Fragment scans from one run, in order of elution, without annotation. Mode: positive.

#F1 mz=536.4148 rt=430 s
104.1085 (100), 105.1104 (14), 119.0910 (11), 123.0434 (15), 124.9449 (12), 125.0035 (25), 150.9436 (12), 168.9609 (14), 176.9920 (24), 184.0752 (45), 185.0758 (21), 185.9826 (11), 195.0053 (14), 195.1221 (12), 267.9171 (12), 309.7422 (14), 311.9845 (20), 313.0611 (12), 320.9486 (12), 324.0007 (13), 338.8803 (13), 340.8652 (17), 341.1482 (13), 343.3168 (13), 343.9919 (13), 372.2789 (16), 378.8393 (16), 388.3538 (18), 430.7791 (17), 474.3103 (12), 489.2296 (11), 523.9694 (15), 533.4062 (23), 534.3000 (14), 534.4032 (50), 536.4102 (81)

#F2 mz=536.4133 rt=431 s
95.0103 (12), 98.9852 (10), 104.1086 (100), 105.1182 (12), 125.0016 (34), 150.9468 (15), 157.1358 (11), 172.0168 (8), 181.0290 (8), 184.0730 (23), 185.0797 (9), 199.0391 (10), 221.0567 (9), 240.1018 (17), 288.9240 (9), 302.9359 (11), 325.3239 (8), 339.1991 (8), 341.3026 (9), 364.4106 (10), 388.0166 (11), 412.9011 (8), 422.0217 (19), 424.4783 (11), 443.4236 (8), 448.3279 (10), 459.0738 (9), 476.7711 (11), 518.4083 (9), 522.5536 (9), 529.1207 (9), 533.4042 (28), 534.4030 (25), 534.5089 (11), 534.6009 (13), 536.4099 (72)

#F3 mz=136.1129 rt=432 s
97.9622 (27), 116.9289 (29), 120.0805 (28), 121.0899 (100), 122.0916 (27), 134.0962 (47), 136.1111 (50)

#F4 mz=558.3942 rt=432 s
104.1071 (33), 146.9819 (20), 185.1313 (21), 199.1430 (18), 214.9944 (16), 218.9843 (17), 263.1595 (19), 317.1662 (18), 353.3341 (13), 378.8470 (14), 395.4811 (21), 400.8661 (17), 404.8527 (14), 407.8253 (25), 432.3171 (20), 444.8539 (15), 452.8142 (12), 455.1935 (15), 458.7413 (16), 459.8076 (17), 467.2115 (21), 476.8450 (21), 490.2185 (21), 496.3094 (20), 497.3054 (42), 499.3196 (100), 500.3284 (52), 501.3011 (16), 501.3678 (17), 502.2862 (13), 514.3741 (14), 519.1834 (22), 543.1895 (15), 555.2668 (16), 556.2380 (15), 558.4004 (24)

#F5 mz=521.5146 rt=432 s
155.0075 (55), 235.1338 (48), 295.1752 (61), 310.1978 (72), 346.3430 (45), 347.3480 (80), 348.3539 (46), 355.0196 (68), 374.8600 (53), 377.2643 (51), 395.4879 (45), 404.4843 (54), 406.9989 (50), 407.3151 (61), 412.0240 (60), 432.8511 (46), 434.5255 (58), 442.4896 (48), 446.8079 (59), 451.4939 (61), 452.2596 (54), 456.3063 (48), 460.4991 (50), 461.8326 (56), 462.8425 (47), 470.8233 (59), 474.8171 (61), 475.0952 (45), 480.4835 (65), 482.2185 (64), 484.1302 (46), 498.4932 (44), 499.0043 (100), 501.3678 (47), 507.5049 (91), 518.3674 (69)

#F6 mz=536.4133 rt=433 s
104.1105 (84), 107.9678 (29), 125.0002 (23), 125.0064 (31), 153.0020 (25), 158.1428 (22), 166.0631 (25), 177.0041 (61), 183.8500 (29), 184.0732 (72), 206.9757 (31), 220.9590 (26), 223.0466 (29), 223.0971 (23), 232.9842 (24), 240.1124 (30), 265.1067 (27), 277.1755 (22), 342.2445 (40), 352.3659 (30), 394.8586 (24), 404.1402 (23), 433.9407 (22), 457.1910 (23), 470.1974 (29), 471.2466 (23), 472.2019 (22), 472.8075 (29), 477.2405 (25), 489.2386 (23), 494.7588 (23), 505.2880 (22), 533.4511 (28), 534.3970 (54), 534.7390 (23), 536.4116 (100)

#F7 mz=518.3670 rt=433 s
98.9852 (28), 138.0544 (20), 155.0116 (32), 204.9820 (28), 207.9962 (19), 229.0790 (24), 277.2716 (20), 283.2152 (28), 285.9312 (20), 290.2821 (19), 310.1312 (29), 315.1880 (28), 316.9111 (25), 337.9211 (26), 339.9179 (19), 341.3063 (25), 346.3507 (100), 360.8822 (19), 364.1827 (21), 364.3620 (86), 372.2943 (39), 372.8013 (28), 385.0781 (29), 385.8244 (27), 391.2143 (37), 393.3349 (20), 402.8529 (27), 415.8545 (21), 445.3241 (23), 450.0023 (27), 452.8439 (22), 468.2186 (23), 475.1212 (29), 501.3678 (26), 502.5181 (27), 503.2501 (22)

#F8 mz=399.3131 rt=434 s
117.9643 (7), 125.0005 (8), 155.0124 (6), 162.9464 (14), 163.0216 (7), 173.0416 (6), 210.0506 (8), 217.1072 (6), 218.8930 (6), 221.1218 (8), 230.9261 (7), 240.8845 (7), 272.9046 (8), 276.0600 (7), 279.9224 (8), 281.9038 (11), 282.8997 (6), 283.8988 (7), 286.8945 (6), 289.1440 (6), 293.8568 (7), 299.9057 (8), 318.1843 (8), 318.8662 (6), 319.1968 (6), 326.8801 (6), 327.8847 (9), 333.9233 (7), 335.1974 (7), 339.2248 (7), 341.2585 (8), 348.3687 (9), 356.8707 (8), 379.9053 (8), 389.8653 (8), 399.3126 (100)

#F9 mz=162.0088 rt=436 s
66.9701 (4), 92.0559 (28), 97.9957 (49), 115.9647 (36), 116.9327 (32), 116.9763 (31), 118.0637 (38), 120.0812 (68), 121.0887 (44), 122.0182 (73), 129.0468 (49), 133.9787 (34), 134.1043 (43), 135.1091 (100), 135.9416 (41), 137.0088 (28), 142.9825 (22), 146.0809 (72), 152.9541 (49)

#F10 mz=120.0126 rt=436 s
53.6899 (5), 98.1652 (5), 106.0701 (100), 117.9340 (43)

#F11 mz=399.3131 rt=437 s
116.9311 (7), 125.0049 (10), 135.0081 (7), 135.1145 (8), 178.9848 (10), 180.9525 (6), 184.0795 (11), 198.9717 (9), 201.0876 (8), 230.9292 (8), 233.1118 (7), 236.9715 (11), 266.2875 (7), 272.1194 (8), 281.8904 (6), 286.3520 (9), 292.8921 (7), 299.1905 (6), 299.2133 (8), 300.1903 (7), 308.8287 (6), 309.9174 (7), 310.8641 (7), 311.2010 (7), 311.3029 (6), 312.8815 (7), 313.1949 (8), 317.2091 (8), 318.2162 (9), 318.8556 (10), 323.2241 (8), 360.3606 (8), 370.8863 (8), 385.1992 (6), 397.2324 (8), 399.3114 (100)

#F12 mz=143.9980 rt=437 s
102.9526 (8), 103.9567 (43), 121.9707 (100), 131.9627 (47)

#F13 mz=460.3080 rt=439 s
174.1455 (19), 188.1084 (20), 240.9772 (20), 263.1628 (15), 293.9046 (19), 298.9862 (16), 309.1296 (17), 325.3163 (23), 326.3154 (17), 328.9379 (14), 331.2520 (23), 338.8693 (18), 340.2262 (19), 340.3327 (13), 342.8818 (14), 343.2025 (15), 346.2176 (13), 353.0200 (19), 355.8939 (17), 372.8320 (14), 377.8289 (15), 379.1686 (14), 380.9184 (14), 388.8913 (13), 393.0587 (17), 398.8683 (16), 399.0392 (18), 399.2301 (15), 407.9821 (14), 417.7234 (23), 420.0085 (22), 420.3389 (17), 421.2044 (13), 421.3147 (17), 458.4277 (18), 460.3048 (100)

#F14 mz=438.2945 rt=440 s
149.1323 (16), 185.0880 (13), 221.1454 (13), 235.1155 (13), 249.1269 (13), 295.2025 (12), 301.2065 (16), 304.8962 (13), 309.1751 (18), 312.1884 (14), 314.8842 (13), 316.8863 (17), 319.1955 (21), 320.2089 (15), 321.2228 (13), 324.1368 (12), 331.2158 (21), 332.9131 (18), 337.2124 (39), 340.0133 (16), 340.0390 (13), 354.0715 (13), 364.2625 (19), 366.8690 (17), 367.2007 (14), 370.8832 (18), 372.2791 (13), 372.7821 (17), 390.8592 (13), 392.8698 (15), 394.3737 (16), 394.9035 (17), 400.2209 (14), 405.2692 (14), 435.2892 (21), 438.2932 (100)

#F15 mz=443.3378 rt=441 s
104.1069 (6), 181.0837 (7), 182.0062 (8), 186.0749 (9), 207.0444 (8), 210.0506 (7), 219.0815 (6), 250.0797 (8), 264.0578 (8), 276.8873 (6), 280.3121 (6), 280.8922 (6), 284.8822 (8), 292.9330 (7), 297.1754 (7), 298.8795 (7), 299.9815 (7), 310.1522 (7), 311.2923 (7), 315.1598 (7), 318.9018 (6), 319.2011 (6), 341.2313 (7), 344.2061 (7), 353.1396 (6), 365.8557 (9), 372.8820 (6), 379.8859 (9), 386.8727 (8), 390.2387 (6), 397.8593 (7), 398.8325 (6), 402.1781 (6), 417.0973 (6), 441.2513 (8), 443.3388 (100)

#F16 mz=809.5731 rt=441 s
146.9916 (15), 184.0750 (75), 207.9975 (30), 262.9271 (16), 347.1996 (13), 414.2934 (10), 469.2872 (11), 489.1660 (14), 528.7637 (18), 561.3119 (12), 569.2517 (11), 605.5928 (11), 625.0280 (12), 625.5406 (10), 626.5101 (13), 627.5532 (13), 640.7589 (10), 652.5151 (11), 656.7854 (15), 664.5782 (10), 676.7208 (11), 694.1965 (9), 728.6984 (12), 749.5200 (29), 750.5297 (10), 751.4915 (9), 752.5667 (11), 753.5388 (14), 762.4701 (10), 764.5048 (10), 765.5451 (13), 765.9582 (19), 791.8964 (11), 792.6135 (12), 806.5709 (15), 809.5714 (100)

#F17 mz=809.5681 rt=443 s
104.1069 (13), 184.0739 (53), 186.0803 (14), 202.9951 (12), 208.0077 (13), 298.8486 (7), 442.2468 (11), 473.2057 (14), 504.3669 (7), 570.7913 (7), 580.7816 (11), 590.3942 (8), 604.5452 (19), 622.7414 (7), 625.5135 (9), 626.5565 (9), 627.5631 (7), 675.1116 (10), 681.7156 (9), 682.0846 (8), 691.4411 (11), 702.7858 (7), 704.7075 (9), 706.7483 (9), 709.0464 (8), 738.1088 (11), 740.5764 (8), 741.5245 (7), 743.5690 (10), 749.5242 (9), 750.2917 (10), 750.4117 (12), 750.5226 (11), 751.5378 (9), 807.6554 (9), 809.5706 (100)

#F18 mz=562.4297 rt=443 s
104.1068 (100), 105.1084 (33), 138.0567 (17), 176.9882 (15), 184.0755 (33), 220.9401 (13), 240.1006 (14), 288.9984 (22), 294.8949 (14), 323.1880 (15), 355.8901 (18), 399.0671 (17), 400.8302 (34), 416.1224 (17), 416.7316 (14), 433.8412 (12), 437.4135 (20), 440.7957 (16), 451.4949 (13), 468.7786 (12), 472.8075 (15), 475.2167 (11), 475.7852 (12), 477.9408 (17), 480.2147 (19), 498.3243 (17), 498.7865 (14), 502.1970 (13), 506.4563 (12), 507.4914 (12), 514.3019 (16), 518.2859 (12), 524.8035 (13), 542.1695 (13), 560.4258 (14), 562.4247 (59)

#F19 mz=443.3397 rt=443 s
120.0812 (15), 176.9988 (19), 195.0693 (19), 222.9099 (15), 245.1255 (20), 258.0417 (15), 265.9791 (14), 274.8973 (16), 283.9089 (16), 286.9518 (15), 310.8360 (15), 311.3029 (28), 320.2003 (20), 323.2280 (14), 323.8288 (18), 324.9077 (19), 331.2122 (28), 334.9351 (20), 337.2158 (15), 342.2556 (17), 343.1936 (26), 344.8082 (26), 345.2148 (15), 346.8548 (17), 358.8284 (15), 358.8736 (16), 362.8783 (19), 379.8626 (19), 381.2627 (16), 394.2868 (18), 395.8493 (23), 414.8607 (16), 416.3173 (22), 416.8372 (17), 441.3391 (18), 443.3416 (100)

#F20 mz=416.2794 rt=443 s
155.0125 (35), 167.0494 (40), 236.9623 (31), 247.2476 (33), 262.9142 (37), 265.2590 (39), 268.1125 (32), 289.1440 (38), 291.8406 (35), 302.8960 (31), 314.8913 (42), 319.2004 (35), 320.9165 (32), 321.2050 (32), 321.8513 (41), 322.2227 (39), 324.8754 (71), 325.2055 (33), 327.2112 (39), 330.1554 (35), 332.8840 (39), 337.2141 (48), 338.9170 (34), 340.2281 (33), 340.2739 (32), 342.8855 (46), 343.1914 (34), 350.9104 (32), 351.9148 (41), 358.2368 (34), 362.8736 (31), 370.8786 (35), 374.9139 (33), 381.9018 (35), 395.8928 (36), 416.2737 (100)

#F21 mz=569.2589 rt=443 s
201.0405 (14), 220.9383 (20), 226.9527 (23), 258.0864 (16), 262.9336 (23), 305.0943 (31), 335.2557 (15), 345.1593 (13), 369.8675 (24), 371.1623 (16), 396.9112 (17), 405.3013 (20), 407.9058 (18), 412.8405 (14), 426.8311 (16), 439.8644 (27), 460.4906 (22), 460.8281 (14), 461.1571 (17), 463.2365 (13), 466.9061 (18), 472.8335 (17), 474.8740 (15), 484.7873 (25), 490.3684 (17), 494.8341 (13), 502.2639 (16), 504.3221 (17), 504.7647 (13), 507.4959 (21), 511.2299 (14), 525.3279 (16), 544.1315 (29), 544.3264 (14), 563.3884 (15), 569.2554 (100)

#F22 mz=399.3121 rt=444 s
140.1481 (30), 144.0244 (20), 154.9456 (17), 166.0606 (22), 226.0886 (26), 229.1061 (18), 249.1584 (16), 251.0500 (22), 259.9441 (18), 268.8756 (20), 275.8980 (15), 281.8837 (22), 286.8844 (24), 293.8705 (23), 294.8812 (23), 304.8893 (18), 307.8607 (19), 312.8815 (16), 313.2090 (24), 317.1956 (20), 326.2004 (18), 330.8791 (16), 330.9044 (27), 331.2267 (19), 339.2175 (15), 341.2005 (15), 352.3547 (23), 352.9602 (19), 355.8939 (22), 356.8782 (18), 358.8774 (26), 361.8848 (18), 366.8804 (18), 374.8929 (16), 394.9035 (22), 399.3122 (100)

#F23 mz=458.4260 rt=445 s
97.1003 (23), 98.0946 (53), 114.1098 (22), 128.0607 (28), 132.1055 (26), 156.1408 (27), 157.1632 (25), 174.1508 (60), 175.1513 (46), 192.1637 (27), 203.1085 (22), 230.1345 (21), 237.1125 (19), 243.2719 (22), 267.2725 (20), 278.1273 (28), 282.9138 (20), 288.9308 (21), 296.1265 (24), 297.1034 (25), 302.9082 (24), 314.8595 (22), 325.3144 (100), 325.8985 (23), 326.1896 (26), 335.2375 (20), 342.8707 (19), 344.8788 (22), 359.8470 (20), 362.8281 (22), 371.2275 (20), 386.2193 (20), 418.5129 (25), 432.8676 (26), 447.1698 (21), 458.4274 (35)

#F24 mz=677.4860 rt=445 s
175.9624 (6), 178.1206 (8), 184.0727 (8), 189.1389 (4), 262.1758 (3), 265.1715 (7), 301.1512 (4), 319.2039 (6), 323.8968 (7), 345.1113 (5), 380.2623 (5), 381.3847 (2), 475.0345 (5), 476.8407 (8), 480.8211 (11), 481.0960 (5), 484.8049 (7), 485.2563 (6), 489.3597 (5), 511.7866 (8), 532.7803 (4), 539.7162 (6), 544.7676 (4), 544.8048 (4), 548.7418 (4), 556.7476 (5), 574.7302 (4), 588.5098 (8), 595.2787 (6), 613.7353 (5), 626.7757 (3), 630.7830 (4), 633.0743 (4), 670.1771 (3), 675.6909 (4), 677.4888 (100)

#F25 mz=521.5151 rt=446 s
135.0035 (40), 184.0795 (53), 222.1855 (48), 311.2702 (49), 312.0443 (56), 339.2981 (40), 370.8786 (42), 378.8925 (75), 381.2681 (57), 393.2245 (59), 394.8640 (40), 395.4851 (61), 404.8767 (49), 408.8308 (44), 425.9065 (52), 442.4912 (64), 444.3419 (54), 449.2428 (53), 451.4939 (48), 451.9761 (64), 456.8209 (44), 458.8053 (43), 461.0246 (40), 461.3751 (43), 463.9478 (42), 473.8424 (48), 474.3190 (56), 479.3515 (59), 480.4851 (72), 480.7425 (44), 481.8471 (48), 483.7800 (45), 491.8768 (46), 500.2632 (50), 519.2832 (100), 519.4056 (59)

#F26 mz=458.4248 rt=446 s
98.1041 (19), 107.0886 (24), 112.9985 (19), 116.1041 (16), 156.1428 (30), 174.1523 (100), 184.0741 (20), 214.9594 (20), 223.9630 (24), 278.0144 (19), 290.8996 (20), 292.8976 (33), 292.9466 (20), 297.8963 (16), 303.0087 (19), 304.8337 (17), 312.8815 (20), 320.8666 (20), 321.2161 (21), 325.3087 (37), 326.3121 (19), 336.8500 (24), 336.8829 (18), 337.2066 (22), 339.2211 (24), 349.2459 (18), 349.9344 (17), 354.8771 (17), 368.8959 (17), 374.2476 (19), 374.9563 (20), 377.8909 (25), 378.8781 (25), 425.1839 (19), 426.8475 (17), 440.8417 (19)

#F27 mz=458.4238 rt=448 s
104.1089 (40), 116.1105 (35), 137.0577 (32), 150.1305 (30), 156.1433 (41), 163.1065 (37), 174.1519 (100), 248.0852 (32), 285.1831 (67), 289.1372 (33), 299.0300 (39), 302.8940 (33), 306.8663 (34), 325.3082 (60), 326.3622 (30), 327.3156 (32), 333.0257 (30), 335.1828 (32), 347.2219 (30), 366.8652 (30), 367.2160 (32), 370.8863 (37), 380.8407 (31), 388.0911 (34), 397.1214 (33), 399.0840 (68), 400.0848 (65), 401.0808 (31), 401.1132 (40), 418.1000 (66), 419.0993 (83), 433.1270 (58), 434.1293 (32), 445.1352 (32), 449.8462 (38), 458.4190 (67)

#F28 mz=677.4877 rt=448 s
184.0714 (4), 197.8616 (6), 217.0537 (4), 239.0963 (5), 252.2655 (5), 264.2713 (5), 273.1874 (5), 300.9061 (4), 341.2990 (7), 400.3045 (5), 402.8449 (4), 470.7888 (5), 492.8306 (4), 509.7671 (5), 511.8586 (6), 513.8597 (4), 520.8309 (4), 522.5900 (6), 525.7796 (5), 541.7850 (5), 544.3265 (4), 552.8380 (4), 572.7758 (5), 579.3436 (4), 589.0894 (4), 600.9588 (5), 605.5536 (4), 606.0435 (4), 611.1151 (6), 614.5195 (5), 617.0629 (4), 632.3435 (7), 637.3278 (4), 667.3825 (4), 673.2565 (4), 677.4894 (100)

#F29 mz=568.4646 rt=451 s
123.0434 (19), 123.1163 (17), 167.0211 (20), 177.1127 (34), 226.9581 (20), 237.1125 (19), 246.1267 (18), 277.1490 (24), 284.1873 (21), 311.2966 (28), 324.8969 (17), 360.2813 (21), 367.8341 (16), 367.8875 (23), 368.3600 (100), 369.3578 (30), 374.8214 (18), 385.8479 (20), 394.3540 (18), 398.8445 (20), 400.2010 (16), 416.8332 (17), 423.1836 (17), 424.8023 (23), 432.8097 (22), 441.4771 (19), 461.9053 (19), 467.3148 (20), 469.9040 (17), 472.8508 (21), 476.8276 (18), 480.8385 (21), 481.2270 (18), 487.3322 (19), 511.8181 (17), 568.4612 (27)

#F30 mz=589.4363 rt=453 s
104.1069 (4), 164.0254 (5), 194.9331 (6), 209.0423 (4), 258.9472 (6), 263.1337 (3), 266.2615 (7), 269.1368 (4), 278.9709 (4), 295.9758 (4), 299.0963 (4), 309.1716 (3), 311.2573 (4), 319.9831 (5), 336.8976 (4), 349.2348 (5), 351.1566 (5), 353.2686 (5), 369.2209 (4), 413.7953 (5), 416.3173 (4), 417.1827 (4), 417.2274 (3), 421.2296 (4), 426.3337 (4), 430.8659 (4), 435.2145 (5), 456.8422 (4), 494.3959 (3), 504.3624 (4), 507.1777 (4), 514.8121 (4), 525.1819 (7), 526.1949 (5), 532.4036 (5), 589.4360 (100)

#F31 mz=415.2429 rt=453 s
98.9852 (10), 124.9989 (8), 130.9975 (10), 163.0133 (13), 177.0094 (10), 215.1841 (9), 219.9632 (9), 250.9207 (13), 280.9523 (8), 284.8830 (9), 289.1778 (9), 295.1993 (62), 296.9113 (13), 297.2004 (9), 313.2067 (44), 314.2101 (14), 316.1781 (10), 317.8400 (12), 319.1328 (9), 319.2154 (10), 320.9059 (10), 330.8470 (8), 331.2197 (100), 332.2239 (12), 337.2167 (16), 338.2063 (8), 340.2173 (11), 341.2402 (11), 348.3873 (9), 354.8771 (10), 358.8548 (12), 361.2452 (10), 367.2274 (9), 369.2248 (8), 372.8954 (9), 413.3013 (13)

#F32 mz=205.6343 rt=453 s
100.9892 (24), 109.1061 (21), 112.9939 (47), 116.9333 (19), 116.9527 (27), 125.9847 (25), 131.0033 (100), 132.0049 (33), 143.9933 (29), 145.0077 (23), 146.9964 (21), 149.0157 (55), 149.0716 (23), 159.0752 (27), 161.0947 (21), 166.9311 (29), 174.9448 (36), 183.9472 (34), 184.9689 (9), 191.9437 (32)

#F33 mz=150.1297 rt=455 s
120.0816 (17), 121.0846 (7), 134.0979 (53), 135.1053 (100), 136.1087 (9), 150.1281 (12)

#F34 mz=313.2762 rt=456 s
97.9917 (46), 102.9244 (30), 118.0010 (41), 118.9212 (100), 140.9173 (41), 154.0031 (60), 154.9456 (30), 172.9552 (32), 180.9606 (36), 186.9202 (43), 190.0596 (42), 194.9109 (66), 200.9502 (47), 208.9100 (37), 210.9631 (37), 212.9188 (42), 212.9769 (47), 218.8607 (17), 222.9485 (39), 224.9201 (30), 232.9290 (34), 235.9097 (17), 245.8708 (77), 246.8704 (54), 246.9142 (49), 256.8729 (48), 260.9190 (60), 263.9382 (32), 270.9224 (50), 276.9204 (45), 290.8894 (43), 293.1783 (37), 294.9051 (30), 296.1676 (33), 296.9044 (49), 304.8997 (32)

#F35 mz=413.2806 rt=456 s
113.0768 (26), 118.9195 (27), 149.1348 (37), 192.9542 (31), 217.1094 (26), 252.1517 (34), 264.1484 (32), 290.9166 (34), 292.9126 (29), 312.9132 (27), 313.2177 (29), 319.1986 (34), 320.2164 (35), 320.9272 (28), 321.2084 (51), 331.2135 (48), 334.8647 (26), 337.2081 (100), 338.2128 (50), 339.2262 (53), 340.0464 (25), 348.8481 (26), 353.2739 (57), 354.2925 (26), 355.2634 (29), 357.2393 (26), 362.2294 (33), 364.2549 (30), 365.0644 (41), 370.9208 (40), 371.2762 (28), 371.8740 (29), 372.2632 (32), 373.2680 (33), 381.2878 (32), 411.2125 (38)

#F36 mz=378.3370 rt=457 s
121.0362 (47), 131.0014 (69), 136.9296 (31), 149.0160 (35), 189.0567 (43), 194.2502 (42), 196.9864 (31), 208.9416 (34), 219.1788 (33), 219.9514 (42), 223.0585 (40), 223.0972 (34), 229.1212 (34), 255.0866 (30), 258.8810 (33), 260.8852 (30), 269.0323 (34), 276.8905 (32), 276.8973 (31), 286.8676 (38), 293.1795 (87), 294.9030 (41), 295.2010 (56), 296.2053 (30), 305.8875 (32), 311.1519 (32), 311.1982 (100), 312.9112 (64), 313.2085 (71), 329.2022 (34), 330.2015 (43), 330.9219 (38), 331.2171 (48), 333.2291 (34), 350.7539 (38), 371.2007 (34)

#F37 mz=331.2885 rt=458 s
95.0860 (100), 96.0881 (23), 97.1033 (22), 107.0907 (15), 109.1024 (58), 117.0905 (23), 120.9683 (16), 121.1062 (23), 123.1141 (23), 131.0030 (19), 131.1010 (17), 137.9679 (25), 147.1171 (15), 153.0045 (15), 159.0400 (28), 159.1128 (14), 167.0391 (19), 173.1332 (20), 182.9364 (24), 194.9220 (19), 195.0665 (19), 221.2343 (24), 228.1371 (15), 229.9141 (16), 230.8959 (21), 232.9417 (14), 238.1218 (19), 257.2526 (14), 295.2045 (28), 299.9023 (13), 304.8962 (17), 306.9082 (25), 311.1916 (33), 313.2082 (30), 313.2759 (22), 328.8838 (16)

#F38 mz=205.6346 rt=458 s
95.0821 (10), 97.1013 (8), 98.9770 (16), 100.9935 (9), 109.1009 (20), 112.9922 (26), 116.9807 (8), 131.0021 (100), 132.0058 (8), 132.9992 (8), 133.0428 (8), 133.9626 (7), 134.9992 (10), 141.0189 (4), 144.0005 (6), 149.0132 (41), 149.9769 (5), 156.0524 (6), 163.1345 (8), 167.0237 (7), 174.0615 (8), 176.1446 (6), 184.1227 (6)

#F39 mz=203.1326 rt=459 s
95.0880 (20), 96.9406 (16), 98.9755 (76), 100.9912 (34), 109.8787 (6), 110.0102 (15), 112.9898 (60), 115.9647 (16), 119.0031 (23), 131.0023 (96), 132.0049 (19), 137.0158 (20), 138.9397 (28), 138.9679 (15), 148.1085 (15), 149.0108 (100), 160.1135 (17), 161.8280 (8), 164.9826 (9), 167.0134 (19), 169.0515 (5), 178.9795 (19), 180.9847 (15), 186.1102 (21), 188.1384 (16), 197.1288 (23)

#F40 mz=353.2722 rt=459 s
95.0859 (17), 100.9892 (17), 109.1040 (20), 112.0319 (52), 112.9940 (20), 113.0810 (22), 114.0269 (20), 131.0043 (79), 132.9969 (18), 134.9933 (19), 138.9950 (21), 149.0149 (39), 153.0070 (19), 153.1252 (22), 159.1204 (20), 184.0714 (19), 198.9774 (18), 200.1554 (17), 209.0911 (18), 213.0960 (20), 223.0559 (35), 228.9645 (19), 286.9013 (21), 295.1978 (69), 296.2054 (57), 299.1862 (43), 303.8477 (21), 313.2122 (100), 314.2111 (26), 331.2196 (66), 332.2220 (62), 333.2175 (19), 334.2362 (17), 335.2135 (27), 336.2168 (18), 339.1588 (19)

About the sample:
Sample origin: Homo sapiens
Mass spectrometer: maXis
Preparation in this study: Sputum extracted sequentially with ethyl acetate then methanol, dried and redissolved in methanol. Bruker maXis qTOF, water/acetonitrile gradient with 0.1% formic acid, 840 s run, positive ion data-dependent MS/MS.
Method: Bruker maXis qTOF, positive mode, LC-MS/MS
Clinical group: cystic fibrosis
Extract: ethyl acetate then methanol
Material: sputum
Project: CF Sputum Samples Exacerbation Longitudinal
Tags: cystic fibrosis, sputum
